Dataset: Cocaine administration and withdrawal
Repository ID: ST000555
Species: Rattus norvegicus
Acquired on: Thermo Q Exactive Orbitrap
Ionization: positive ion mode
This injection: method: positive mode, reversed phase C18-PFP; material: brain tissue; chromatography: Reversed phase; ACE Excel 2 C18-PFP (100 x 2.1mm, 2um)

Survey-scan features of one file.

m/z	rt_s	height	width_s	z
591.9	174	1.6e5	3	-
793.3	175	4.1e5	2	-
634.8	175	3.4e5	3	-
667.2	175	1.5e5	3	-
973.0	175	4.7e5	3	-
811.0	175	2.6e5	3	-
624.6	175	1.6e5	2	-
669.7	175	1.5e5	2	1
655.0	176	2.1e6	2	-
95.7	176	1.8e5	14	-
819.9	176	1.8e5	3	-
540.9	176	1.6e5	4	-
818.5	176	2.4e6	2	-
546.0	176	4.9e5	2	-
817.8	176	3.1e5	2	-
642.0	176	2.9e5	3	-
675.6	176	3.4e5	3	-
900.6	176	2.5e5	2	1
244.1	177	1.1e7	2	1
246.1	177	1.0e7	2	1
855.5	177	2.8e5	2	-
488.6	177	2.4e5	2	-
490.6	177	1.4e5	1	-
486.6	177	1.3e5	2	-
440.8	177	1.5e5	2	-
513.8	177	1.3e5	4	-
197.1	178	2.6e5	2	-
648.5	178	1.9e5	2	1
877.5	178	1.5e6	2	-
585.5	178	3.4e5	2	-
648.7	178	2.9e5	3	1
196.0	178	2.6e5	3	-
647.9	178	1.5e5	3	-
702.3	179	1.4e6	2	-
798.9	179	1.0e6	3	-
432.3	179	4.7e5	2	1
599.6	179	2.7e6	2	-
798.6	179	6.5e5	4	1
479.9	179	4.2e5	2	-
598.9	179	3.4e5	2	-
